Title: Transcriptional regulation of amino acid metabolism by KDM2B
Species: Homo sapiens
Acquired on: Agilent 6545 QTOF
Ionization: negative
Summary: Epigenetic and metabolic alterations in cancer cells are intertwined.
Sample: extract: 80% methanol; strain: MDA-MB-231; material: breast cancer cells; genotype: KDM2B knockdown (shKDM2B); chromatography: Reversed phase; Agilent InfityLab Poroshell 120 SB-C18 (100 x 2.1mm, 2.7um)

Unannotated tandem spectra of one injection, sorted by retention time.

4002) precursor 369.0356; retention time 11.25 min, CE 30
	54.0390/6
	61.0666/7
	178.9927/9
	198.9983/13
	205.0074/44
	216.9904/28
	225.0133/43
	236.9968/14
	244.9825/100
	248.9996/14
	264.9919/80
	269.0061/12
	284.9978/28
	306.9285/8
	328.9813/12

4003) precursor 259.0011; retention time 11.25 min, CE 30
	101.0594/9
	128.0233/23
	129.0197/100
	130.0164/76
	131.0123/9
	154.9911/21
	174.9970/39
	192.9898/11
	195.0042/10
	198.9983/10
	199.1340/51
	200.1375/8
	212.1639/11
	215.0420/5
	216.0380/28
	217.0358/19
	218.9868/8
	223.0949/4
	238.9922/17
	241.0378/6
	242.0350/17
	258.9995/9

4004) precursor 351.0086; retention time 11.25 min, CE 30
	72.9431/10
	155.8497/10
	187.0188/13
	197.0031/12
	198.9983/18
	202.9929/9
	206.9874/27
	218.0310/24
	219.0268/42
	226.9947/83
	242.9876/11
	244.9830/11
	246.9996/100
	267.0086/31
	288.0338/11
	289.0286/11
	290.9914/17
	310.9926/13
	315.0265/10
	333.0368/10

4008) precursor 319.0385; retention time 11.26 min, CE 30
	131.0123/12
	173.0269/13
	174.0243/29
	175.0171/33
	186.9969/15
	188.0394/30
	194.9862/36
	204.9881/19
	210.9818/12
	214.9942/100
	219.0084/24
	232.9857/16
	234.9989/27
	238.9922/39
	258.9995/24
	270.9796/13
	276.0549/15
	278.9885/35
	288.0338/18
	298.9966/34
	301.0520/24
	302.0504/17

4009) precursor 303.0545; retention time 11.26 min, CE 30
	120.0439/100
	121.0483/4
	173.0261/11
	174.0221/4
	178.9927/3
	198.9984/8
	214.9942/5
	216.9904/6
	219.0053/6
	222.9812/5
	242.9876/5
	254.9864/4
	282.9803/15
	286.0411/7

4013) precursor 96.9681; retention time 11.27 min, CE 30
	78.9574/100
	79.9558/7

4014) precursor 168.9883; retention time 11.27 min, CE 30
	89.1086/8
	116.1291/10
	128.9948/14
	149.0013/11
	168.9887/100

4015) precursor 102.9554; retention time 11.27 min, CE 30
	59.0912/91
	84.6538/100

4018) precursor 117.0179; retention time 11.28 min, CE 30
	54.6056/17
	73.0278/100
	99.9243/42

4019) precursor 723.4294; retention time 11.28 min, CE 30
	57.0329/5
	73.0277/100
	75.0438/9
	95.0491/4
	113.0600/21
	150.0922/7
	152.1077/4
	190.1234/7
	208.1331/10
	314.1946/8

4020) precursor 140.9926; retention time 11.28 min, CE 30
	71.4290/100
	127.3487/36

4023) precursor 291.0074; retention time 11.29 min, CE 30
	70.9646/7
	129.0198/8
	130.0153/33
	131.0122/38
	144.0313/7
	145.0284/18
	166.9917/11
	182.9878/6
	186.9967/100
	202.9929/6
	204.9881/10
	207.0042/53
	210.9992/10
	217.0359/8
	218.0310/10
	227.0112/8
	230.9882/10
	244.0292/8
	245.0266/11
	250.9942/16
	262.0385/7
	270.9796/19

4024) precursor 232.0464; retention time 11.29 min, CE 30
	68.9942/4
	87.0051/5
	98.9285/2
	99.9243/4
	101.0036/4
	102.0039/7
	102.9997/3
	115.9193/2
	116.9945/4
	140.9946/3
	164.9957/4
	166.9917/3
	173.0010/3
	187.8707/3
	189.0190/2
	190.9915/6
	193.0076/3
	200.0194/2
	204.9881/4
	210.9992/7
	212.9959/6
	232.0474/100

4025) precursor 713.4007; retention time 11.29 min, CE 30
	50.3169/75
	55.5905/77
	65.9225/80
	73.5161/90
	76.3227/80
	168.0033/99
	197.3603/99
	266.1787/100

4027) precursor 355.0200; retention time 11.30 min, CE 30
	58.0840/4
	92.9947/4
	132.9785/3
	140.1252/3
	190.9915/8
	204.9882/29
	208.8128/3
	210.9989/55
	219.8377/3
	226.9950/4
	228.9901/5
	231.0049/100
	232.0072/5
	232.9823/4
	246.9993/6
	251.0135/44
	254.9864/9
	270.9796/11
	274.9967/14
	294.9771/7

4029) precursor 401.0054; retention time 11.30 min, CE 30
	55.9246/9
	204.9881/12
	210.9992/13
	217.0055/18
	228.9868/26
	231.0082/14
	237.0141/38
	246.9993/17
	248.9959/34
	256.9834/100
	276.9891/77
	296.9961/44
	357.0433/22
	383.0373/25
	384.0347/15

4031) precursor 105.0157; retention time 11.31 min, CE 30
	72.9414/100
	77.3435/74
	98.2387/82

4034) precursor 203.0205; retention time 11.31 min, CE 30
	129.0197/7
	130.0166/19
	157.0152/34
	158.0108/100
	174.0242/3
	182.9880/7

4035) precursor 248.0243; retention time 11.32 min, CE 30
	112.9848/10
	130.0164/19
	130.9908/36
	173.0269/12
	174.0243/69
	175.0190/40
	176.9971/18
	180.9899/16
	188.9969/13
	198.9983/11
	201.0212/17
	202.0196/67
	203.0146/57
	206.9874/19
	209.0018/18
	217.0350/28
	218.0308/100
	219.0262/58
	220.0295/16
	221.0235/9
	226.9950/19
	228.9901/49

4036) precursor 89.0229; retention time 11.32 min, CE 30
	63.6584/9
	89.0232/100

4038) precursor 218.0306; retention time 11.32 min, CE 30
	86.0085/3
	87.0051/7
	112.9837/1
	130.0166/1
	131.0123/1
	144.0313/1
	145.0267/1
	170.9857/1
	172.0275/3
	173.0245/3
	178.9904/1
	198.9983/1
	200.0198/2
	201.0158/1
	218.0310/100

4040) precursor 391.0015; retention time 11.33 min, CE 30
	68.9524/5
	123.9531/5
	216.9874/11
	244.9830/8
	247.0177/6
	266.9875/100
	286.9933/32
	347.0391/5
	366.3727/5
	383.4286/5

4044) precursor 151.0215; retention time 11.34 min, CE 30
	71.0730/9
	104.0196/18
	105.0158/100
	106.9552/5
	122.9501/6
	130.0152/6
	131.0125/22

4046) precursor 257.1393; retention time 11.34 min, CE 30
	99.0069/3
	192.9898/3
	195.1386/17
	197.0005/3
	213.1492/14
	216.9905/44
	221.1176/14
	228.9901/4
	236.9969/19
	239.1290/100
	240.1317/7
	257.1395/98

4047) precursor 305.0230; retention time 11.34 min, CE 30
	120.0439/21
	130.0151/15
	131.0123/11
	154.9915/7
	173.0271/42
	174.0222/100
	175.0194/42
	181.0074/12
	201.0131/10
	216.9905/13
	220.9828/20
	224.9971/6
	243.0307/10
	244.0256/7
	244.9827/26
	261.0406/13
	262.0376/13
	264.9868/21
	284.9978/7
	286.0413/13
	287.0392/49
	288.0332/36

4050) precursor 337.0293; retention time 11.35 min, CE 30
	70.0004/40
	128.9948/8
	140.9962/12
	166.9917/12
	173.0010/10
	186.9969/17
	193.0083/52
	201.9435/9
	204.9876/49
	213.0146/63
	216.9904/17
	232.9827/100
	236.9968/20
	252.9897/41
	256.9831/29
	272.9963/12
	276.9926/32
	277.9923/9
	296.9961/24
	316.9817/15

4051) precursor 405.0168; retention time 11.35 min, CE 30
	128.9851/7
	164.0290/6
	240.9878/49
	254.9864/13
	256.9831/7
	260.9956/100
	268.2628/6
	276.9926/10
	281.0023/59
	282.9824/7
	284.9796/11
	296.9961/7
	301.0124/12
	324.9883/9
	330.8170/6
	344.9940/6

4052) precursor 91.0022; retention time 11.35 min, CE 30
	55.2189/91
	56.2109/80
	56.3479/89
	72.3097/100
	75.8518/93

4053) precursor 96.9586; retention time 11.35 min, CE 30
	78.9574/60
	79.9556/4
	96.9584/100

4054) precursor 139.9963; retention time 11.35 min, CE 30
	50.5687/79
	67.7132/81
	81.8923/88
	101.1607/100
	107.2190/88
	137.4946/87

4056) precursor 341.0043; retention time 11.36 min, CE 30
	112.9848/3
	205.0103/3
	207.0015/4
	216.9876/69
	217.9913/4
	231.0082/3
	232.9823/7
	236.9969/100
	237.9966/3
	240.9881/6
	254.9864/4
	257.0044/17
	260.9756/5
	277.0057/5
	280.9837/9
	300.9876/6

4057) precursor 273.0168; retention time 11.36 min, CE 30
	59.0120/9
	62.9063/8
	71.0128/7
	71.9095/8
	92.9947/15
	129.0198/31
	130.0152/27
	142.9910/15
	144.0313/12
	154.9915/9
	164.9957/10
	166.9917/20
	169.0079/57
	189.0141/31
	192.9924/18
	204.9881/31
	208.9846/17
	212.9982/37
	232.9820/100
	252.9894/59

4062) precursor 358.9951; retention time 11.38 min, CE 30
	232.9823/4
	254.9862/100
	255.9896/4
	274.9923/7
	278.9885/7
	298.9917/3
	318.9824/4

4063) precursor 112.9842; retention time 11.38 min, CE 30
	68.9943/100
	71.2632/3
	112.9837/5

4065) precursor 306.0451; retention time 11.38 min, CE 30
	72.0961/5
	130.0166/15
	131.0120/23
	173.0262/18
	174.0240/100
	175.0190/97
	216.9911/12
	218.0310/6
	220.9829/9
	226.9917/5
	242.9876/7
	244.0289/14
	244.9830/10
	246.9993/7
	261.0436/6
	262.0380/20
	263.0340/13
	264.9923/7
	266.9862/26
	287.0390/28
	288.0335/71
	289.0324/19

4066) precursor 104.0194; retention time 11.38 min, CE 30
	73.7534/95
	92.1222/100
	99.7748/97

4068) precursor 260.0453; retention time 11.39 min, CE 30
	128.0235/6
	129.0198/62
	130.0166/100
	131.0122/29
	154.9911/5
	187.0959/5
	192.9898/3
	216.0387/11
	217.0327/26
	218.0308/12
	220.9829/4
	242.0350/7
	243.0309/16
	260.0461/10

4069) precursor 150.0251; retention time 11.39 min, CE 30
	59.9158/4
	92.9275/4
	104.0194/61
	105.0157/100
	122.9514/7
	130.0166/18
	131.0122/22

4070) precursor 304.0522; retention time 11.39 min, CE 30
	120.0440/50
	130.0152/23
	154.9915/18
	172.0296/15
	173.0269/100
	174.0243/99
	175.0193/18
	178.9927/11
	181.0060/18
	192.9898/10
	198.9983/22
	201.0131/11
	216.9874/34
	220.9834/33
	223.0002/13
	236.9968/10
	244.9830/38
	261.0396/25
	264.9914/36
	282.9778/15
	286.0413/48
	287.0395/67

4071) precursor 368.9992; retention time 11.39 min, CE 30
	72.9437/10
	112.9848/8
	178.9927/9
	198.9983/7
	205.0067/37
	216.9904/21
	225.0135/58
	236.9968/14
	244.9831/90
	256.0285/7
	264.9923/100
	269.0061/8
	284.9972/32
	348.9912/7

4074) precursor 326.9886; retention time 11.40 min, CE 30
	92.9947/5
	203.0121/4
	220.9829/4
	238.9957/5
	242.9874/100
	266.9871/29
	286.9934/10
	307.0050/3
	326.9869/3

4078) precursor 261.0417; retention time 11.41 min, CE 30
	129.0197/27
	130.0166/100
	131.0122/59
	217.0355/15
	218.0309/27
	219.0267/3
	220.9829/3
	243.0306/10
	244.0288/9
	261.0429/9

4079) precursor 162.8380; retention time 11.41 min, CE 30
	60.0687/2
	92.9947/5
	94.0939/2
	101.0036/2
	118.9917/28
	142.9910/8
	162.8379/100

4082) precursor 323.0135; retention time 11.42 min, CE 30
	78.9574/7
	121.0281/11
	130.9912/33
	154.9915/10
	174.9995/7
	178.9927/12
	182.8142/7
	192.9891/29
	196.1926/6
	198.9980/67
	210.7668/7
	216.9904/28
	219.0054/100
	222.9812/14
	239.0133/25
	242.9876/16
	254.9864/10
	258.9797/7
	262.9947/20
	282.9824/33
	303.0086/7

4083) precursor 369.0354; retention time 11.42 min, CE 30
	121.0281/10
	190.0536/7
	198.9983/9
	205.0077/50
	216.9874/26
	219.0053/8
	225.0131/58
	237.0764/15
	244.9829/100
	248.9959/13
	264.9922/98
	265.9934/8
	284.9980/33
	328.9813/11

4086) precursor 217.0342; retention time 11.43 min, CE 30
	71.9199/1
	86.0085/6
	87.0052/6
	130.0166/1
	131.0123/1
	133.0090/1
	144.0313/1
	146.9862/1
	152.9959/1
	156.9890/1
	171.0302/1
	172.0272/4
	176.9948/1
	185.1171/3
	197.0031/2
	199.0223/2
	200.0195/3
	209.8873/1
	217.0328/100

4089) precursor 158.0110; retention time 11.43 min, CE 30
	57.0329/5
	59.0124/4
	86.9928/6
	92.9947/8
	97.0644/5
	102.9868/13
	113.0589/12
	114.9874/17
	129.0198/7
	130.0165/100
	131.0121/80
	132.1691/4
	158.0110/21

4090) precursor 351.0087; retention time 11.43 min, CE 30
	65.0101/7
	73.0739/7
	95.9948/7
	105.0587/8
	110.0737/7
	187.0188/18
	197.0031/8
	198.9983/23
	201.0158/11
	207.0241/20
	218.0310/28
	219.0258/47
	226.9949/72
	231.0049/9
	244.9830/14
	246.9989/100
	248.9959/8
	267.0086/18
	288.0338/8
	289.0286/9
	290.9867/16
	314.0318/10

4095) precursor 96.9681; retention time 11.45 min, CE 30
	78.9574/100
	79.9556/7

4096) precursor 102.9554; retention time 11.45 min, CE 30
	59.0792/52
	72.9414/100
	76.0597/54
	92.9760/54

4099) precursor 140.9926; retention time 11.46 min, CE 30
	71.0702/100
	93.6712/54
	97.7162/66
	115.2557/54
	123.1715/52
	128.4062/55

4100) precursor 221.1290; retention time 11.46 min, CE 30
	89.0036/10
	131.0117/7
	137.0004/3
	154.9917/11
	174.0243/8
	175.0193/37
	176.0184/4
	178.1236/100
	179.1276/9
	185.8739/8
	191.0140/3
	200.9969/3

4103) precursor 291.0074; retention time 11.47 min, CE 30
	70.9657/18
	129.0198/13
	130.0153/42
	131.0127/35
	144.0313/14
	145.0284/25
	166.9917/11
	180.9899/11
	182.9878/7
	186.9972/100
	188.0027/8
	204.9881/16
	207.0043/47
	210.9992/14
	218.0310/18
	227.0112/8
	230.9882/19
	244.0256/12
	245.0266/13
	251.0131/9
	262.0385/9
	270.9796/25

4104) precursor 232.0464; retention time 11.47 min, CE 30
	68.9942/3
	86.0085/2
	87.0051/6
	100.0077/2
	101.0036/5
	102.0036/7
	103.0007/2
	115.9193/3
	116.9945/3
	164.9957/2
	166.9917/3
	171.0048/3
	173.0010/2
	182.9855/2
	185.0023/2
	187.8707/2
	190.9915/6
	192.9898/3
	204.9881/3
	210.9992/7
	212.9959/4
	232.0474/100

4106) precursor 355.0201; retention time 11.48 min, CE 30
	71.0531/12
	97.0653/4
	190.9915/7
	204.9876/26
	210.9990/48
	226.9917/7
	231.0045/100
	234.9852/7
	246.9993/8
	251.0138/36
	254.9903/12
	266.9879/7
	270.9796/9
	274.9967/13
	294.9771/7
	314.9893/9

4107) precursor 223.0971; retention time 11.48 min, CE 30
	92.9938/3
	108.9886/1
	116.9943/4
	131.0123/1
	139.0164/1
	142.9910/1
	154.9915/4
	158.9855/2
	174.9973/1
	177.0143/4
	178.1236/1
	179.1063/11
	179.8406/1
	182.9856/16
	183.9898/1
	184.8783/1
	185.8742/3
	187.8707/4
	202.9929/10
	203.9951/1
	205.0855/1
	223.0980/100

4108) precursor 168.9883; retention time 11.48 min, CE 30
	52.0262/9
	74.9760/8
	105.1190/9
	128.9948/15
	134.8659/10
	149.0013/12
	163.1142/10
	168.9887/100

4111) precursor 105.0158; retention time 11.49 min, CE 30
	65.0733/29
	69.3966/30
	69.8141/35
	70.8836/100
	75.2365/29

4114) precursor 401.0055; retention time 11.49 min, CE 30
	56.0748/10
	72.9419/12
	82.0239/10
	210.9992/14
	217.0086/20
	228.9901/20
	237.0141/39
	248.9959/30
	256.9834/100
	260.9956/13
	264.7306/12
	276.9933/89
	296.9961/37
	317.0031/12
	320.9966/16
	340.9874/14
	357.0433/14
	383.0373/28

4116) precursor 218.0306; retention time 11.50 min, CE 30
	86.0084/2
	87.0051/6
	129.0198/1
	130.0166/1
	131.0123/1
	135.0042/1
	144.0313/1
	145.0284/1
	170.9857/1
	172.0274/4
	173.0247/4
	178.9927/1
	198.9983/1
	200.0194/2
	201.0158/1
	218.0310/100
